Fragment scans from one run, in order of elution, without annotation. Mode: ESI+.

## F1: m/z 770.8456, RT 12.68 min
226.950:999 158.963:487 90.976:365 362.924:238 430.912:95 729.481:46 294.937:44

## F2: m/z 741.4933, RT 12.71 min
741.492:999 265.960:123 129.987:105 226.950:99 91.057:84 167.054:82 158.963:80 90.976:60 239.093:52 225.041:33 401.933:29 373.233:19 362.922:19 548.694:17

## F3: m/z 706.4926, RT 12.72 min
495.263:999 607.387:548 439.201:498 551.324:494 663.449:395 327.076:344 706.501:321 383.138:287 580.358:178 328.080:137 454.219:91 453.218:65 85.101:45

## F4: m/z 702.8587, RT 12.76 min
226.950:999 158.963:512 90.976:389 362.924:189 430.912:54 294.938:49

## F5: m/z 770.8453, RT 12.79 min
226.950:999 158.963:464 90.976:353 362.924:241 430.910:103

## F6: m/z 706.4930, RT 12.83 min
495.263:999 551.324:559 439.200:558 607.388:462 706.500:437 663.450:402 327.076:358 383.138:305 580.359:222 328.080:162 454.220:145 453.218:113 85.101:91 579.362:62

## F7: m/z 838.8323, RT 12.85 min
226.950:999 158.963:424 90.976:287 362.924:272 430.911:219 294.935:69

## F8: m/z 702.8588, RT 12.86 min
226.950:999 158.963:489 90.976:364 362.924:201 430.911:59 294.937:57

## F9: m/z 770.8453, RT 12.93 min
226.950:999 158.963:458 90.976:335 362.924:249 430.911:126 294.936:58 729.484:56

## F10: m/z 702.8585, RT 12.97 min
226.950:999 158.963:494 90.976:346 362.924:201 294.937:53 430.911:51

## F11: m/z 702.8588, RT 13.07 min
226.950:999 158.963:527 90.976:421 362.924:184 294.937:52 430.910:49

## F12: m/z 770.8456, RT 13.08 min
226.950:999 158.963:395 90.976:279 362.924:275 430.911:144 294.937:49

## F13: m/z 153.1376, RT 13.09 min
153.137:999 89.001:526 112.017:382 98.007:172 117.959:164 101.010:132 135.969:98 140.974:58 100.013:57 88.004:42 79.996:36 118.967:31 111.019:23

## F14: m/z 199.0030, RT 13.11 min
148.976:999 199.003:519 125.002:190 171.992:116 158.002:82 106.991:71 176.012:64

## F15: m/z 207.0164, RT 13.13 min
115.963:999 133.974:478 184.000:185 156.990:163 165.990:87 116.971:68 207.016:44

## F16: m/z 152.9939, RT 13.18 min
89.001:999 111.968:740 112.017:634 98.007:439 129.978:343 117.959:301 100.014:234 135.969:184 88.952:156 88.004:153 101.011:145 140.974:113 152.994:96 97.009:80

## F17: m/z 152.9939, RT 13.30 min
89.001:999 111.968:971 112.017:539 98.007:534 129.978:507 117.959:287 88.952:243 100.014:235 135.969:176 101.010:157 88.004:140 152.994:108 140.974:107 97.009:87

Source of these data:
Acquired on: Q Exactive
Run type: blank
Project: IIN - MART2018 Sea Spray Aerosol
